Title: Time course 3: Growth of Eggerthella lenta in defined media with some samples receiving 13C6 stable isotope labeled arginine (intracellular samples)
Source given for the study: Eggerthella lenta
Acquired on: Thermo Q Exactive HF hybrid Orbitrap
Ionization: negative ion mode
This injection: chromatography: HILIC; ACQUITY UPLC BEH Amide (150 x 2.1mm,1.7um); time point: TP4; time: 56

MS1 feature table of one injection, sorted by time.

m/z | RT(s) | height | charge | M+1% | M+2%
91.000 | 371 | 2.0e4 | - | - | -
267.074 | 371 | 7.7e4 | - | - | -
330.069 | 371 | 1.6e4 | - | - | -
200.023 | 371 | 1.6e4 | - | - | -
146.933 | 371 | 1.4e4 | - | - | -
90.988 | 372 | 5.3e4 | - | - | -
184.032 | 372 | 4.4e4 | - | - | -
157.013 | 372 | 1.8e4 | - | - | -
91.020 | 374 | 5.6e4 | - | - | -
175.001 | 374 | 1.7e4 | - | - | -
130.957 | 374 | 1.5e4 | - | - | -
212.133 | 374 | 2.0e4 | - | - | -
146.999 | 374 | 1.3e4 | - | - | -
130.051 | 377 | 1.3e5 | - | - | -
173.004 | 377 | 3.6e4 | - | - | -
113.008 | 377 | 1.8e4 | - | - | -
219.078 | 377 | 1.4e4 | - | - | -
129.976 | 377 | 9.5e4 | - | - | -
187.871 | 377 | 2.0e4 | - | - | -
146.972 | 377 | 1.7e4 | - | - | -
230.882 | 377 | 1.3e4 | - | - | -
223.909 | 378 | 1.3e4 | - | - | -
187.910 | 379 | 3.5e4 | - | - | -
178.904 | 381 | 1.8e4 | - | - | -
274.891 | 381 | 1.3e4 | - | - | -
336.891 | 381 | 1.2e4 | - | - | -
111.020 | 382 | 1.3e5 | - | - | -
258.916 | 382 | 9.6e4 | - | - | -
408.824 | 382 | 5.5e4 | - | - | -
102.957 | 382 | 5.2e4 | - | - | -
196.894 | 382 | 3.1e4 | - | - | -
398.795 | 382 | 2.6e4 | - | - | -
384.846 | 382 | 1.7e4 | - | - | -
146.969 | 382 | 1.7e4 | - | - | -
394.891 | 382 | 1.7e4 | - | - | -
190.977 | 382 | 1.4e4 | - | - | -
146.933 | 382 | 1.3e4 | - | - | -
340.836 | 383 | 5.0e4 | - | - | -
326.904 | 383 | 4.2e4 | - | - | -
215.881 | 383 | 2.6e4 | - | - | -
172.958 | 383 | 2.3e4 | - | - | -
378.810 | 383 | 2.2e4 | - | - | -
187.851 | 383 | 2.0e4 | - | - | -
387.843 | 383 | 2.0e4 | - | - | -
104.954 | 383 | 1.9e4 | - | - | -
212.021 | 384 | 1.5e4 | - | - | -
386.842 | 385 | 1.2e5 | - | - | -
61.980 | 385 | 5.1e4 | - | - | -
187.815 | 385 | 4.3e4 | - | - | -
112.964 | 385 | 1.5e4 | - | - | -
174.865 | 386 | 3.5e4 | - | - | -
187.910 | 386 | 3.5e4 | - | - | -
331.933 | 386 | 2.3e4 | - | - | -
472.834 | 386 | 2.1e4 | - | - | -
91.000 | 386 | 1.9e4 | - | - | -
208.935 | 386 | 1.6e4 | - | - | -
215.023 | 386 | 1.5e4 | - | - | -
248.961 | 386 | 1.3e4 | - | - | -
92.920 | 386 | 2.7e4 | - | - | -
187.854 | 386 | 2.5e4 | - | - | -
316.875 | 386 | 2.2e4 | - | - | -
145.992 | 386 | 2.0e4 | - | - | -
142.982 | 386 | 1.9e4 | - | - | -
212.129 | 386 | 1.7e4 | - | - | -
160.834 | 386 | 1.6e4 | - | - | -
243.899 | 387 | 4.8e4 | - | - | -
138.907 | 387 | 3.5e4 | - | - | -
240.856 | 387 | 1.7e4 | - | - | -
132.841 | 387 | 1.6e4 | - | - | -
168.887 | 388 | 9.5e4 | - | - | -
187.873 | 388 | 1.9e4 | - | - | -
240.871 | 388 | 1.3e4 | - | - | -
182.897 | 389 | 7.5e4 | - | - | -
376.813 | 389 | 5.5e4 | - | - | -
61.998 | 389 | 3.6e4 | - | - | -
122.976 | 389 | 2.6e4 | - | - | -
385.874 | 389 | 2.2e4 | - | - | -
168.876 | 389 | 1.9e4 | - | - | -
180.973 | 389 | 1.8e4 | - | - | -
187.905 | 389 | 1.6e4 | - | - | -
272.883 | 389 | 1.5e4 | - | - | -
168.836 | 389 | 1.4e4 | - | - | -
358.847 | 389 | 1.4e4 | - | - | -
100.905 | 389 | 1.6e4 | - | - | -
250.884 | 389 | 1.3e4 | - | - | -
218.876 | 389 | 1.3e4 | - | - | -
125.899 | 389 | 1.2e4 | - | - | -
138.860 | 390 | 5.3e4 | - | - | -
122.894 | 390 | 3.1e4 | - | - | -
139.873 | 390 | 2.4e4 | - | - | -
164.957 | 390 | 2.0e4 | - | - | -
124.886 | 390 | 1.3e4 | - | - | -
126.881 | 391 | 1.6e5 | - | - | -
187.908 | 391 | 4.5e4 | - | - | -
104.035 | 391 | 4.1e4 | - | - | -
248.887 | 391 | 3.7e4 | - | - | -
162.845 | 391 | 1.9e4 | - | - | -
168.981 | 391 | 1.8e4 | - | - | -
130.875 | 391 | 1.7e4 | - | - | -
264.882 | 391 | 1.3e4 | - | - | -
232.764 | 391 | 1.2e4 | - | - | -
136.910 | 392 | 9.9e4 | - | - | -
335.891 | 392 | 6.3e4 | - | - | -
325.863 | 392 | 6.0e4 | - | - | -
330.807 | 392 | 3.1e4 | - | - | -
273.891 | 392 | 1.4e4 | - | - | -
189.811 | 392 | 2.6e4 | - | - | -
189.904 | 392 | 2.2e4 | - | - | -
134.837 | 392 | 1.4e4 | - | - | -
132.839 | 393 | 1.3e4 | - | - | -
172.868 | 394 | 2.0e5 | - | - | -
128.878 | 394 | 1.1e5 | - | - | -
357.881 | 394 | 4.1e4 | - | - | -
229.874 | 394 | 2.3e4 | - | - | -
317.830 | 394 | 1.5e5 | - | - | -
119.947 | 394 | 9.0e4 | - | - | -
121.944 | 394 | 5.0e4 | - | - | -
162.877 | 395 | 1.2e5 | - | - | -
221.903 | 395 | 9.3e4 | - | - | -
96.922 | 395 | 6.3e4 | - | - | -
154.928 | 395 | 5.2e4 | - | - | -
159.845 | 396 | 8.9e4 | - | - | -
91.019 | 396 | 6.4e4 | - | - | -
205.784 | 396 | 2.4e4 | - | - | -
283.817 | 396 | 1.9e5 | - | - | -
263.890 | 396 | 1.8e5 | - | - | -
132.946 | 396 | 1.2e5 | - | - | -
72.943 | 396 | 8.2e4 | - | - | -
140.976 | 396 | 6.1e4 | - | - | -
222.843 | 396 | 4.3e4 | - | - | -
184.877 | 396 | 4.1e4 | - | - | -
319.828 | 396 | 3.1e4 | - | - | -
63.956 | 397 | 1.4e5 | - | - | -
64.455 | 397 | 1.3e5 | - | - | -
63.957 | 397 | 1.0e5 | - | - | -
64.456 | 397 | 8.5e4 | - | - | -
222.850 | 397 | 6.8e4 | - | - | -
254.827 | 397 | 5.9e4 | - | - | -
87.973 | 397 | 5.1e4 | - | - | -
166.866 | 397 | 4.0e4 | - | - | -
217.850 | 397 | 3.8e4 | - | - | -
301.863 | 398 | 1.5e5 | - | - | -
160.804 | 398 | 1.1e5 | - | - | -
191.817 | 398 | 6.5e4 | - | - | -
212.069 | 398 | 5.1e4 | - | - | -
233.854 | 398 | 4.9e4 | - | - | -
177.903 | 398 | 4.2e4 | - | - | -
64.955 | 398 | 3.5e4 | - | - | -
234.851 | 398 | 1.7e5 | - | - | -
158.863 | 398 | 1.1e5 | - | - | -
220.853 | 398 | 8.9e4 | - | - | -
70.946 | 398 | 8.4e4 | - | - | -
198.594 | 398 | 5.9e4 | - | - | -
255.896 | 399 | 1.1e5 | - | - | -
257.894 | 399 | 1.1e5 | - | - | -
159.861 | 399 | 5.0e4 | - | - | -
287.811 | 399 | 5.0e4 | - | - | -
236.848 | 399 | 3.5e4 | - | - | -
199.796 | 400 | 2.0e5 | - | - | -
170.848 | 400 | 1.6e5 | - | - | -
177.837 | 400 | 1.5e5 | - | - | -
178.834 | 400 | 1.4e5 | - | - | -
255.901 | 400 | 1.2e5 | - | - | -
223.840 | 400 | 9.7e4 | - | - | -
156.067 | 400 | 8.3e4 | - | - | -
142.973 | 400 | 6.2e4 | - | - | -
199.791 | 400 | 6.2e4 | - | - | -
199.821 | 400 | 5.9e4 | - | - | -
119.035 | 400 | 5.8e4 | - | - | -
199.787 | 400 | 5.5e4 | - | - | -
99.009 | 400 | 5.3e4 | - | - | -
197.027 | 400 | 5.0e4 | - | - | -
159.086 | 400 | 4.8e4 | - | - | -
115.040 | 400 | 4.7e4 | - | - | -
64.955 | 400 | 4.4e4 | - | - | -
259.739 | 400 | 4.1e4 | - | - | -
195.041 | 400 | 4.0e4 | - | - | -
200.603 | 400 | 3.3e4 | - | - | -
130.051 | 400 | 1.9e5 | - | - | -
181.838 | 400 | 1.8e5 | - | - | -
285.814 | 400 | 1.5e5 | - | - | -
202.803 | 400 | 1.3e5 | - | - | -
129.019 | 400 | 7.7e4 | - | - | -
129.867 | 400 | 7.0e4 | - | - | -
196.585 | 400 | 4.3e4 | - | - | -
267.848 | 401 | 1.5e5 | - | - | -
121.905 | 401 | 1.6e5 | - | - | -
164.898 | 401 | 1.1e5 | - | - | -
168.832 | 401 | 9.9e4 | - | - | -
96.922 | 401 | 6.6e4 | - | - | -
201.749 | 401 | 5.7e4 | - | - | -
172.098 | 401 | 4.3e4 | - | - | -
193.766 | 401 | 2.6e4 | - | - | -
166.836 | 402 | 1.9e5 | - | - | -
140.879 | 402 | 6.1e4 | - | - | -
123.878 | 402 | 4.1e4 | - | - | -
152.884 | 402 | 4.0e4 | - | - | -
98.025 | 402 | 1.3e5 | - | - | -
206.840 | 402 | 1.3e5 | - | - | -
195.828 | 402 | 7.5e4 | - | - | -
